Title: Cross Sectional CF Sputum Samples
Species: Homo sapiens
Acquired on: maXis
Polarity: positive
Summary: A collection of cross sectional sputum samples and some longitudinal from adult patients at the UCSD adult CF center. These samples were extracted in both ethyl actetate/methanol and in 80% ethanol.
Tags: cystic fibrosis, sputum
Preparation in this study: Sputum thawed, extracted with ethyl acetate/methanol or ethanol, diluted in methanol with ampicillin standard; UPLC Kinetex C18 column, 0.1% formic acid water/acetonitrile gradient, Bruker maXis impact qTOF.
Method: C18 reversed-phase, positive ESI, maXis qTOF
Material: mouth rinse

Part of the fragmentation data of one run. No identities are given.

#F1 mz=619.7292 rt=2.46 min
[84.0058]=761  [86.0560]=451  [102.0211]=528  [148.0320]=627  [181.0326]=430  [187.0861]=394  [198.0773]=430  [226.0564]=535  [226.1461]=451  [227.0708]=444
[228.1201]=556  [295.1315]=437  [323.1691]=408  [329.0940]=493  [338.1390]=437  [339.1527]=1000  [346.1516]=444  [372.1163]=486  [391.1499]=535  [392.1675]=479
[408.1654]=838  [440.6821]=387  [442.7251]=444  [443.1121]=437  [444.1987]=570  [450.2315]=401  [453.2107]=387  [455.1677]=401  [458.1855]=394  [475.1940]=387
[536.1920]=458  [544.7371]=408  [560.1983]=423  [582.2466]=718  [583.2426]=408  [618.0726]=549

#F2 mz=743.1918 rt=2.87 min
[86.0616]=138  [101.0312]=131  [115.0524]=123  [129.0354]=156  [155.0572]=141  [209.0714]=126  [211.1261]=133  [213.1648]=169  [226.1132]=182  [229.1487]=151
[230.0555]=159  [230.1056]=174  [261.2339]=133  [340.1929]=177  [372.0975]=128  [380.1783]=159  [381.2567]=146  [394.0703]=1000  [395.0732]=282  [396.0789]=128
[408.1534]=151  [466.0642]=138  [504.2346]=174  [524.2994]=246  [524.3541]=126  [528.0569]=164  [565.3150]=144  [583.2842]=126  [626.1398]=151  [633.9788]=141
[638.3839]=126  [646.9332]=156  [689.2413]=136  [699.2297]=126  [700.3499]=149  [740.1725]=126

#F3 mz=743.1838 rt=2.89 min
[126.0219]=120  [132.9496]=138  [134.9725]=216  [167.0940]=122  [168.0437]=113  [182.2284]=120  [238.1129]=113  [241.0888]=120  [310.1970]=231  [312.1415]=134
[339.1230]=130  [340.1086]=138  [354.1121]=124  [361.3653]=145  [373.0910]=111  [388.2483]=138  [394.0709]=1000  [395.0738]=327  [396.0753]=138  [397.0723]=113
[398.1307]=161  [412.0947]=235  [424.7246]=115  [426.2624]=122  [454.2010]=145  [524.3026]=143  [525.3021]=126  [528.3233]=201  [529.3401]=214  [571.2481]=111
[584.1871]=147  [608.8015]=109  [638.5217]=143  [644.0441]=122  [662.0526]=111  [685.0932]=120

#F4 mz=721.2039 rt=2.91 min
[76.9231]=44  [84.0057]=57  [110.0382]=45  [128.0276]=45  [129.0714]=56  [160.0178]=50  [181.9996]=72  [183.0021]=39  [187.2030]=54  [206.0380]=45
[213.0407]=123  [214.0480]=46  [215.0965]=56  [279.9170]=39  [294.1084]=140  [295.1242]=39  [296.1274]=41  [316.0830]=47  [330.8308]=39  [334.1440]=49
[336.9846]=40  [350.0163]=42  [362.3143]=47  [369.4251]=42  [370.9206]=53  [371.2079]=52  [372.0873]=1000  [373.0917]=378  [374.0823]=122  [376.9484]=46
[497.9554]=52  [582.2714]=42  [610.0183]=39  [629.7910]=42  [656.8301]=42  [664.4176]=41

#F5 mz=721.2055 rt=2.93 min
[114.0031]=52  [157.0735]=50  [160.0176]=48  [161.8792]=43  [162.8419]=41  [168.0667]=48  [181.9948]=41  [185.1438]=44  [199.0800]=55  [213.0398]=53
[214.0304]=42  [235.1004]=49  [240.0586]=44  [266.0952]=39  [269.1426]=47  [294.1091]=143  [294.1361]=41  [312.1190]=43  [323.1305]=41  [372.0889]=1000
[372.1734]=53  [373.0909]=342  [374.0869]=108  [375.0592]=59  [380.1779]=46  [393.1282]=46  [395.2280]=40  [408.1689]=40  [423.1115]=60  [473.1978]=47
[530.0408]=48  [564.9316]=44  [565.7918]=41  [588.1716]=41  [630.6688]=52  [686.1595]=41

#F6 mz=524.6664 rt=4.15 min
[106.0326]=109  [114.0048]=129  [119.0582]=114  [140.0696]=128  [142.8745]=95  [146.0313]=105  [160.0152]=1000  [161.0144]=102  [162.0229]=93  [163.0580]=93
[173.0480]=124  [176.0365]=109  [184.0497]=124  [186.0543]=102  [191.0550]=98  [208.0824]=214  [214.0512]=90  [259.0489]=98  [267.0955]=91  [288.1089]=98
[299.9546]=91  [305.0756]=135  [324.1146]=124  [328.7517]=97  [333.0814]=274  [335.1057]=90  [337.0909]=169  [343.2103]=107  [350.2287]=91  [353.1479]=90
[358.9171]=98  [367.0070]=93  [413.1571]=95  [438.1345]=103  [447.1999]=95  [514.2207]=126

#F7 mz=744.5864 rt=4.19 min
[97.0712]=91  [110.0467]=107  [124.8506]=103  [124.9751]=101  [130.0789]=91  [164.9014]=111  [174.9777]=107  [182.9029]=142  [184.0513]=1000  [184.0906]=183
[185.0549]=214  [185.8293]=130  [217.1252]=101  [219.2101]=128  [224.0821]=144  [240.0807]=105  [259.0984]=115  [273.0220]=113  [293.1011]=148  [335.7673]=123
[353.0882]=91  [381.0242]=99  [392.9872]=115  [399.1949]=152  [400.7614]=99  [414.8764]=107  [451.2238]=123  [469.2373]=103  [509.3324]=113  [512.1088]=99
[528.2813]=138  [565.2211]=91  [603.8826]=101  [605.5496]=111  [683.4923]=165  [742.5982]=103

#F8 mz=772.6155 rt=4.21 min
[104.0701]=103  [183.9854]=92  [184.0495]=1000  [184.0798]=101  [185.0526]=183  [233.0174]=84  [267.1703]=76  [323.9500]=101  [332.9608]=82  [337.0854]=111
[341.2427]=97  [367.2432]=116  [427.2443]=82  [434.6811]=104  [434.9132]=72  [452.0475]=104  [480.1998]=113  [487.1732]=84  [516.8342]=72  [519.2368]=84
[527.9934]=79  [537.0582]=74  [538.7549]=99  [550.3242]=74  [562.9971]=74  [573.2698]=87  [588.2211]=121  [601.5253]=77  [667.0498]=79  [676.9233]=91
[702.2087]=76  [712.0623]=74  [721.0126]=76  [752.8118]=99  [768.5856]=82  [770.6151]=77

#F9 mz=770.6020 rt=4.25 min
[70.8853]=108  [82.0217]=82  [109.1432]=81  [132.0685]=77  [146.9507]=73  [175.0934]=74  [176.0392]=85  [183.9585]=73  [184.0508]=1000  [184.0819]=70
[184.0888]=111  [185.0575]=84  [194.9948]=107  [196.8398]=70  [247.8468]=73  [295.0887]=81  [301.2059]=81  [310.0194]=65  [314.7544]=94  [323.1241]=70
[354.3221]=107  [380.9117]=73  [405.7315]=96  [454.1507]=70  [494.8690]=77  [523.2444]=77  [546.7904]=76  [563.5209]=73  [577.8101]=73  [585.0722]=71
[586.7227]=90  [606.0682]=82  [629.5425]=70  [731.4861]=68  [750.0546]=76  [750.9968]=73

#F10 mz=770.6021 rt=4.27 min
[104.0761]=93  [124.9773]=101  [134.9680]=92  [184.0495]=1000  [185.0555]=101  [186.0542]=87  [219.9436]=82  [229.0526]=74  [245.0564]=66  [246.8555]=96
[271.2181]=72  [293.8707]=63  [302.8918]=76  [333.1821]=88  [382.7451]=74  [385.2617]=76  [413.2177]=76  [415.0219]=77  [416.8383]=95  [430.7977]=98
[463.2362]=87  [463.8611]=76  [516.8567]=68  [529.2685]=66  [531.2736]=95  [543.1843]=96  [546.2464]=80  [588.1486]=84  [613.0767]=61  [628.5500]=72
[633.0836]=82  [681.8248]=76  [710.6412]=68  [715.0677]=92  [729.6857]=64  [747.0411]=74

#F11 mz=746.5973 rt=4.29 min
[124.9677]=91  [170.0652]=63  [173.0235]=59  [184.0197]=60  [184.0507]=1000  [185.0529]=173  [186.0567]=60  [191.0170]=59  [245.0592]=60  [246.9926]=68
[265.2301]=127  [275.0587]=61  [284.1840]=54  [288.0714]=59  [302.9572]=52  [341.2899]=61  [349.1835]=64  [364.8350]=52  [373.8322]=58  [386.1162]=53
[452.7995]=55  [474.9640]=60  [502.0403]=62  [507.0012]=55  [516.9057]=55  [529.7252]=72  [543.0074]=53  [552.7977]=53  [575.4890]=52  [590.8893]=52
[603.5236]=64  [606.5714]=57  [646.8366]=69  [651.1311]=54  [656.7229]=64  [746.6027]=61

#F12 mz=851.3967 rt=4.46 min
[131.0421]=115  [140.8732]=119  [181.0736]=134  [183.0884]=119  [184.0521]=143  [249.1410]=124  [288.2743]=126  [338.1319]=115  [360.7913]=122  [384.0413]=124
[411.2157]=124  [413.0964]=131  [417.8292]=129  [418.8661]=126  [437.1859]=1000  [437.2271]=145  [437.2594]=150  [437.9864]=134  [438.1858]=426  [438.2568]=124
[441.1960]=117  [521.9536]=136  [539.7288]=122  [567.2833]=143  [585.8704]=126  [622.0579]=131  [625.8665]=124  [677.1299]=115  [700.8238]=162  [704.7183]=117
[753.1716]=126  [775.1355]=145  [793.5632]=126  [796.6013]=117  [813.0233]=122  [814.7701]=124

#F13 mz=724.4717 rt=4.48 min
[133.9465]=95  [155.0444]=60  [163.9833]=75  [166.0317]=54  [169.0065]=74  [182.8167]=58  [184.0538]=187  [184.0851]=60  [185.0507]=79  [186.0623]=66
[205.0519]=68  [224.0045]=73  [251.0052]=59  [258.9990]=63  [288.2843]=69  [307.1380]=66  [310.2579]=230  [312.2634]=78  [339.2788]=57  [362.9202]=57
[365.2987]=57  [378.0649]=66  [435.1726]=59  [437.1856]=1000  [438.1854]=437  [441.1939]=136  [444.2574]=54  [461.8806]=63  [464.3020]=66  [523.8262]=66
[531.3237]=57  [545.1316]=62  [599.1430]=77  [607.2477]=73  [681.4818]=63  [722.3738]=54

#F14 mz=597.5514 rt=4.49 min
[134.9745]=83  [149.0040]=93  [178.0443]=89  [186.1246]=93  [196.8452]=67  [202.9449]=77  [216.1008]=91  [218.0575]=112  [245.2586]=57  [246.9241]=77
[263.2783]=88  [273.1104]=57  [305.0372]=100  [309.2250]=76  [310.2581]=1000  [310.7551]=60  [311.2618]=153  [312.2634]=96  [324.0070]=55  [337.0870]=112
[339.2769]=64  [352.8638]=62  [370.9131]=65  [372.1355]=71  [385.9134]=89  [400.1484]=83  [415.8199]=76  [426.0244]=88  [438.1900]=60  [438.8519]=64
[442.9469]=84  [444.8442]=119  [449.1355]=71  [503.9802]=100  [522.9711]=76  [536.1276]=57

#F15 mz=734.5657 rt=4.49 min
[96.8909]=85  [104.0761]=101  [117.0574]=109  [124.9705]=90  [129.0715]=107  [132.9748]=93  [137.0619]=115  [175.0222]=73  [184.0503]=1000  [205.7671]=87
[310.2747]=106  [333.0876]=68  [337.0868]=84  [337.2841]=70  [353.0580]=73  [359.0223]=85  [363.0414]=85  [383.1806]=68  [395.1020]=95  [400.7809]=76
[404.2349]=68  [419.2403]=88  [437.1960]=76  [442.1732]=76  [451.9331]=77  [464.8376]=115  [504.7436]=79  [506.7375]=79  [529.0121]=74  [533.0663]=81
[543.1840]=82  [546.7387]=88  [549.9228]=104  [560.7301]=81  [643.0406]=111  [659.0128]=70

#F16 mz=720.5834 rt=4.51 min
[86.0616]=62  [110.0716]=58  [127.8275]=53  [153.0381]=56  [155.0419]=79  [155.0667]=62  [163.9834]=60  [164.1184]=80  [184.0491]=496  [221.0861]=62
[249.0029]=54  [283.1061]=67  [294.9008]=59  [303.9237]=53  [304.2714]=146  [305.2735]=69  [308.1388]=72  [310.2523]=68  [311.1088]=58  [327.1327]=76
[339.9511]=69  [353.4130]=56  [390.8145]=54  [391.9433]=58  [395.0231]=61  [410.1882]=68  [418.7073]=59  [419.1997]=54  [437.1865]=1000  [449.2030]=70
[455.1889]=58  [467.7654]=57  [474.0768]=63  [536.0724]=59  [544.6074]=55  [563.1996]=62

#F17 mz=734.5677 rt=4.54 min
[80.9338]=91  [87.0626]=116  [110.0362]=104  [124.9729]=95  [135.0773]=95  [136.0559]=104  [168.9162]=89  [181.1138]=123  [184.0497]=1000  [185.0633]=115
[186.0529]=89  [189.0603]=98  [304.2671]=88  [304.8430]=106  [306.9501]=82  [343.9952]=98  [353.0022]=82  [369.2155]=84  [410.9055]=89  [415.8162]=84
[417.0739]=81  [437.1856]=365  [438.1943]=123  [453.1852]=116  [462.9369]=111  [512.7883]=88  [520.6511]=89  [549.5876]=84  [591.5498]=89  [592.5490]=86
[607.3853]=102  [707.5023]=89  [712.7945]=84  [715.1051]=107  [730.2982]=86  [734.5639]=186

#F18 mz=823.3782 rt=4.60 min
[86.9940]=27  [110.0404]=34  [119.0517]=32  [124.9707]=29  [178.1002]=31  [184.0497]=55  [195.0781]=34  [259.8735]=28  [281.1262]=33  [284.1309]=26
[303.1011]=34  [303.9343]=26  [319.9656]=25  [331.0483]=27  [387.1926]=28  [389.1862]=37  [407.0180]=28  [409.1663]=160  [410.1652]=61  [416.7006]=25
[427.1961]=26  [437.1009]=30  [437.1852]=1000  [438.1887]=417  [439.1913]=74  [441.5260]=25  [453.1600]=25  [454.9137]=28  [531.7872]=25  [549.2010]=28
[628.9791]=32  [694.8691]=29  [709.6403]=26  [785.5703]=25  [821.6281]=25  [823.3784]=26

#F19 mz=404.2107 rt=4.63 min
[91.0164]=104  [96.9067]=135  [97.9805]=107  [101.0253]=82  [116.8704]=104  [116.9844]=95  [121.8911]=84  [129.0355]=125  [147.0881]=171  [156.9791]=78
[158.9308]=102  [161.0711]=93  [174.9916]=1000  [175.9916]=102  [176.0444]=82  [193.0021]=80  [196.9514]=87  [198.9458]=113  [202.1613]=120  [225.2831]=80
[227.0223]=116  [231.0594]=82  [232.0745]=113  [243.8598]=98  [249.0658]=89  [275.0484]=449  [300.1613]=98  [307.2742]=93  [327.2252]=89  [331.1194]=793
[332.1188]=513  [333.1350]=107  [346.1852]=115  [353.1816]=96  [387.1886]=233  [388.2292]=91

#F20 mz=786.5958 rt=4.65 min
[124.9706]=74  [127.0285]=71  [172.9949]=76  [184.0500]=1000  [185.0547]=162  [215.1230]=51  [252.0838]=51  [268.2502]=46  [270.9072]=45  [352.2742]=42
[354.2845]=54  [368.1581]=53  [372.2777]=51  [409.1784]=44  [409.2548]=44  [424.0370]=44  [437.1865]=212  [438.1861]=41  [439.1839]=51  [455.1595]=50
[459.2742]=44  [506.3576]=53  [506.8050]=45  [527.9253]=43  [601.3741]=51  [603.3208]=52  [603.5311]=100  [605.5481]=96  [616.9418]=50  [660.3050]=55
[697.4756]=45  [709.4971]=45  [719.8867]=49  [720.9378]=50  [734.8392]=42  [786.6042]=73

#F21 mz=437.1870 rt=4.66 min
[107.0550]=13  [108.0552]=14  [113.0140]=11  [119.0534]=16  [119.0734]=12  [120.0573]=11  [136.0547]=11  [137.0597]=12  [143.9985]=11  [153.0063]=10
[154.9752]=13  [158.0747]=10  [161.0660]=11  [234.8480]=10  [245.0908]=13  [246.1034]=12  [248.8180]=13  [250.8732]=10  [254.1271]=10  [259.0816]=19
[260.0786]=19  [261.0831]=14  [280.9828]=11  [303.1050]=175  [304.1087]=46  [304.1700]=11  [313.7093]=15  [321.1295]=10  [344.9952]=10  [346.2963]=11
[351.9274]=10  [370.1711]=11  [391.8294]=10  [405.7876]=10  [426.3573]=12  [437.1863]=1000

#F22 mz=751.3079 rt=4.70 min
[86.0580]=27  [91.0183]=27  [93.0386]=29  [119.0539]=24  [123.0487]=24  [147.0954]=27  [157.0783]=26  [163.8206]=24  [184.0500]=174  [185.0534]=30
[191.1905]=24  [200.1114]=29  [261.2342]=34  [313.2729]=34  [337.0966]=81  [338.1175]=42  [361.2607]=40  [362.2708]=35  [384.4352]=36  [389.2994]=28
[390.9839]=27  [421.8826]=31  [437.1845]=1000  [438.1892]=255  [439.1955]=38  [439.7358]=26  [455.2021]=31  [532.7963]=27  [542.1750]=25  [543.6110]=25
[575.0849]=29  [606.5519]=44  [609.5776]=25  [610.8887]=26  [611.5311]=26  [654.1185]=27

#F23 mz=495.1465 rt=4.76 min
[86.0571]=91  [91.1112]=100  [93.8998]=75  [107.0508]=94  [119.0559]=121  [124.9671]=240  [125.9795]=79  [138.9704]=94  [150.9887]=117  [165.0059]=91
[181.0016]=182  [184.0504]=606  [185.0539]=189  [193.0394]=94  [194.0656]=100  [198.1277]=115  [198.9681]=93  [199.0186]=75  [228.0576]=79  [233.0415]=112
[269.0516]=86  [284.0937]=80  [303.9618]=86  [304.0311]=94  [311.2403]=253  [313.1096]=168  [324.2361]=89  [345.2165]=84  [349.1355]=77  [357.1376]=75
[372.0167]=105  [374.8942]=82  [437.1839]=1000  [438.1930]=82  [440.8199]=75  [457.2100]=93

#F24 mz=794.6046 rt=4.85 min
[134.1100]=102  [136.0582]=122  [169.0298]=89  [184.0511]=1000  [185.0576]=172  [205.9897]=77  [229.1158]=102  [233.1630]=80  [254.9389]=94  [267.2437]=74
[285.1268]=117  [328.7781]=97  [339.2845]=110  [343.3096]=95  [346.9586]=90  [379.1791]=102  [379.2759]=74  [382.7022]=80  [387.2895]=75  [415.2042]=84
[437.1830]=542  [438.1870]=209  [454.1463]=79  [578.5459]=82  [588.5439]=92  [604.6202]=84  [605.5493]=77  [606.5455]=104  [607.5388]=99  [625.5184]=75
[687.0931]=84  [721.0444]=124  [729.0092]=75  [735.5494]=114  [792.5687]=87  [794.5978]=226

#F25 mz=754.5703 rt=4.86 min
[93.0347]=47  [113.1006]=41  [119.0516]=39  [123.0927]=43  [137.0270]=39  [137.0992]=47  [141.1376]=43  [184.0498]=120  [201.1419]=57  [209.8542]=51
[211.1115]=39  [247.2273]=39  [255.2851]=39  [287.2356]=49  [303.1029]=41  [308.2939]=39  [333.2837]=47  [337.0927]=333  [337.2500]=43  [338.0951]=100
[338.1293]=73  [342.9045]=42  [343.1365]=38  [361.2666]=72  [362.2743]=61  [380.7718]=40  [389.2933]=64  [437.1857]=1000  [438.1891]=359  [439.1437]=43
[439.1917]=258  [440.2032]=38  [490.1393]=38  [570.4980]=42  [613.5541]=77  [614.5539]=46

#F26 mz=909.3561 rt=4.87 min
[101.0233]=51  [164.9908]=57  [272.1981]=56  [283.0038]=138  [306.0522]=45  [311.1090]=45  [337.2480]=44  [433.8443]=39  [436.9388]=60  [437.1867]=1000
[438.1879]=173  [438.2487]=48  [439.1886]=126  [453.0669]=40  [453.1515]=54  [471.1427]=45  [473.1729]=69  [486.2786]=53  [491.1209]=43  [492.1370]=84
[492.3250]=52  [494.3163]=42  [495.1472]=251  [496.1492]=94  [497.1354]=86  [497.1595]=42  [497.2112]=55  [499.1633]=44  [501.1775]=43  [601.0331]=52
[621.0372]=49  [627.5328]=51  [628.5347]=48  [630.5405]=54  [632.5138]=50  [792.5599]=42

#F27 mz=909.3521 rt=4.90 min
[119.0581]=105  [135.0557]=73  [203.1488]=62  [277.1534]=81  [283.0021]=111  [325.9603]=75  [341.2890]=67  [356.9122]=72  [367.1477]=76  [373.9825]=76
[377.0374]=63  [418.1826]=67  [425.1591]=82  [427.7208]=61  [428.1526]=83  [437.1840]=1000  [437.2626]=76  [438.1880]=415  [438.2442]=120  [439.1811]=68
[454.1546]=59  [472.1644]=59  [479.2024]=58  [491.2180]=59  [492.1159]=62  [495.1415]=230  [496.1476]=240  [497.1475]=161  [497.3321]=101  [498.1464]=58
[499.1591]=85  [627.5311]=71  [628.5356]=198  [649.5038]=63  [720.2971]=63  [795.6082]=82

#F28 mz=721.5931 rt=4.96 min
[124.9661]=76  [138.0670]=81  [155.0864]=59  [160.9624]=63  [163.9782]=59  [167.0452]=88  [184.0509]=1000  [184.1039]=77  [185.0536]=202  [202.8769]=64
[204.0282]=76  [227.1577]=73  [236.8476]=62  [240.1512]=73  [265.1623]=62  [281.1125]=56  [290.1234]=56  [292.2097]=62  [302.2343]=82  [303.1235]=68
[307.1353]=77  [308.1910]=63  [309.2354]=61  [311.1148]=61  [437.1863]=371  [438.1806]=72  [466.1285]=54  [473.1295]=69  [497.4810]=68  [543.0449]=63
[566.1755]=59  [577.4952]=67  [578.5426]=58  [587.1891]=71  [601.8563]=82  [685.2233]=59

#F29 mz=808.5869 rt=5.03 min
[86.0580]=92  [120.9249]=67  [136.0534]=64  [146.9506]=81  [163.1190]=77  [176.0445]=71  [184.0504]=1000  [185.0539]=107  [207.9773]=130  [236.2853]=101
[249.9169]=69  [264.2526]=84  [268.1006]=73  [291.1813]=67  [314.9818]=88  [328.3807]=65  [357.1381]=76  [358.0365]=80  [359.2149]=76  [375.1102]=79
[392.7667]=117  [393.1974]=177  [395.1680]=73  [437.1851]=543  [438.1952]=201  [439.1953]=99  [491.4125]=79  [503.1466]=72  [555.2930]=99  [600.3804]=88
[615.0575]=68  [627.5142]=69  [749.4762]=71  [749.5141]=89  [754.9627]=103  [808.5779]=124

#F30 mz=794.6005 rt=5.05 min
[61.9817]=49  [86.0579]=96  [86.0727]=44  [97.0672]=56  [133.9650]=51  [133.9880]=41  [149.1060]=51  [151.0865]=53  [163.1214]=44  [163.9631]=56
[176.0391]=67  [184.0500]=1000  [185.0526]=124  [237.0865]=46  [265.2304]=43  [337.2514]=48  [339.2889]=48  [351.0178]=44  [391.1662]=40  [429.0994]=40
[437.0300]=40  [437.1819]=168  [438.1903]=123  [511.1418]=40  [587.5557]=41  [593.7495]=40  [605.5436]=62  [606.5496]=41  [611.5301]=69  [613.5493]=45
[733.5380]=104  [734.5215]=40  [735.5239]=76  [737.5272]=60  [792.5931]=51  [794.6067]=166

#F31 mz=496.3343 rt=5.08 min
[83.1059]=71  [98.9513]=121  [109.0621]=107  [112.9590]=86  [124.9728]=69  [134.9726]=76  [144.9832]=68  [176.0444]=97  [177.9966]=91  [178.9342]=91
[182.1641]=94  [183.0615]=76  [184.0123]=94  [184.0503]=1000  [185.0499]=250  [241.0334]=69  [242.2603]=64  [283.0641]=88  [283.1196]=64  [285.1201]=86
[299.0325]=68  [313.2478]=74  [314.2607]=79  [329.0869]=97  [338.0149]=88  [377.0800]=66  [396.1224]=72  [397.1954]=93  [437.1855]=508  [437.2442]=93
[438.1860]=146  [453.1512]=74  [465.1422]=82  [471.1597]=71  [494.4442]=61  [494.5538]=310

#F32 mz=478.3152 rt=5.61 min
[94.0310]=64  [126.9994]=79  [134.9749]=86  [139.0595]=53  [158.9959]=68  [162.1022]=44  [174.9918]=44  [207.9748]=51  [211.0251]=45  [223.0267]=55
[227.1788]=50  [228.2198]=56  [229.7964]=56  [242.9973]=46  [246.1344]=54  [256.2433]=55  [289.9204]=50  [322.1597]=71  [345.1982]=52  [353.1777]=44
[371.7485]=51  [408.2580]=49  [411.0181]=49  [427.4086]=46  [434.2498]=150  [434.3121]=60  [435.1867]=61  [435.2542]=86  [440.0941]=61  [441.2960]=58
[448.2682]=44  [449.2818]=75  [450.2686]=58  [450.3372]=60  [462.2954]=48  [478.3149]=1000

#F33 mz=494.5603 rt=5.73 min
[123.8682]=19  [127.1159]=29  [135.0464]=31  [192.1482]=48  [193.0532]=27  [239.2156]=28  [240.2530]=25  [242.2680]=51  [247.1678]=24  [270.2972]=32
[278.9767]=34  [293.1553]=30  [303.2482]=30  [306.1249]=18  [312.2494]=34  [368.6539]=28  [394.1898]=24  [422.1557]=34  [422.2211]=26  [433.7031]=19
[442.8925]=25  [454.2011]=24  [476.8379]=33  [478.4802]=33  [479.7682]=21  [492.2667]=30  [492.5274]=24  [492.7834]=18  [494.5606]=1000

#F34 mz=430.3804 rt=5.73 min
[98.0626]=309  [99.8673]=221  [114.0628]=235  [116.0742]=140  [119.0581]=209  [122.9405]=206  [131.0512]=184  [133.0344]=173  [139.0852]=180  [156.1089]=1000
[166.1726]=195  [174.1244]=959  [175.1271]=180  [192.1427]=206  [195.0446]=213  [203.8011]=279  [220.1588]=165  [228.0936]=143  [248.9777]=209  [261.1150]=397
[264.1080]=198  [285.0730]=151  [292.2607]=173  [297.2662]=346  [298.2765]=173  [308.0829]=158  [327.3184]=217  [338.1427]=184  [359.1655]=213  [370.4271]=136
[371.1429]=132  [412.3652]=198  [415.0339]=228  [420.3808]=162  [425.3846]=136  [430.3768]=551

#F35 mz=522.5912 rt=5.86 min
[83.0498]=57  [85.0645]=55  [147.0253]=58  [184.0474]=61  [195.0808]=53  [214.1065]=50  [233.1331]=59  [234.9393]=45  [255.9622]=54  [267.3197]=56
[270.2564]=127  [270.3120]=62  [278.8573]=48  [298.2973]=56  [306.1321]=38  [307.0897]=59  [311.1615]=53  [322.6667]=75  [339.2771]=50  [388.2016]=29
[421.2007]=59  [425.3152]=57  [425.9221]=41  [427.3676]=30  [446.3553]=36  [481.1935]=58  [503.2757]=68  [510.4051]=34  [512.7341]=45  [517.7249]=52
[517.7746]=34  [519.1914]=33  [520.4242]=53  [520.5355]=41  [520.5756]=34  [522.5912]=1000

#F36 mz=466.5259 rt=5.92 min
[89.0237]=82  [140.9321]=95  [163.0883]=93  [215.0642]=155  [235.1263]=115  [243.2327]=96  [243.2637]=127  [246.2746]=89  [256.2451]=65  [276.1479]=85
[322.2308]=64  [328.3549]=64  [328.7621]=65  [329.0758]=89  [334.1477]=73  [337.2000]=78  [338.1937]=89  [350.8611]=107  [351.8038]=102  [364.9756]=107
[433.3925]=78  [466.5270]=1000

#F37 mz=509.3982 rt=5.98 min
[85.0625]=753  [117.1476]=607  [133.0541]=640  [133.0778]=865  [143.0121]=562  [149.1009]=876  [154.1171]=584  [168.0848]=1000  [176.8866]=584  [177.0956]=573
[195.1026]=506  [213.0891]=663  [221.1656]=618  [227.0676]=607  [242.2691]=764  [256.2830]=483  [268.2757]=584  [269.1621]=528  [269.2861]=506  [284.3217]=551
[299.1351]=348  [310.2673]=427  [327.1957]=416  [357.1935]=506  [368.0581]=404  [411.1988]=258  [413.1886]=708  [466.8364]=461  [474.3141]=551  [489.4301]=258
[492.5444]=315  [505.3327]=270  [507.0502]=596  [507.4486]=337

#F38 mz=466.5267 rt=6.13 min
[59.0082]=36  [97.0632]=49  [100.0382]=61  [115.0395]=54  [167.0348]=47  [213.0341]=55  [215.2364]=45  [225.2111]=37  [235.1372]=26  [242.2642]=63
[243.2265]=60  [243.2672]=55  [256.2419]=34  [275.1874]=41  [294.2181]=45  [297.0621]=39  [297.6758]=42  [302.6978]=43  [303.9650]=37  [357.2276]=35
[380.4146]=44  [452.4190]=26  [456.8527]=39  [462.2650]=38  [462.8849]=23  [464.1818]=22  [464.3060]=37  [466.5257]=1000

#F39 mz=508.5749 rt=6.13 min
[89.0237]=57  [96.0393]=36  [136.0882]=60  [146.9938]=50  [147.0879]=61  [165.0007]=43  [193.0144]=62  [193.9796]=42  [215.1236]=65  [219.9463]=26
[223.0307]=105  [235.1311]=52  [242.2755]=43  [256.2864]=71  [271.2440]=45  [271.3325]=61  [272.1911]=55  [279.1060]=29  [284.2832]=56  [286.3330]=35
[363.3898]=48  [421.9798]=47  [470.2017]=45  [505.5565]=39  [505.7935]=46  [505.8292]=32  [506.5135]=28  [506.5538]=27  [508.5731]=1000

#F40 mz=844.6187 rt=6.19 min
[85.1141]=42  [123.0795]=41  [125.9730]=35  [146.9556]=100  [184.0017]=33  [184.0500]=1000  [184.0819]=54  [185.0526]=69  [233.1571]=34  [284.2582]=37
[309.1345]=38  [313.3397]=38  [319.2051]=42  [340.2887]=37  [381.1524]=36  [419.0536]=45  [508.5701]=36  [549.4853]=34  [600.4924]=40  [639.5687]=38
[643.5507]=40  [661.5444]=59  [723.9036]=39  [724.4904]=41  [743.5033]=36  [781.5139]=47  [782.5178]=42  [783.5539]=72  [784.5374]=59  [785.5426]=100
[786.5485]=45  [789.5646]=53  [842.5336]=63  [842.5961]=48  [842.6602]=40  [844.6158]=87
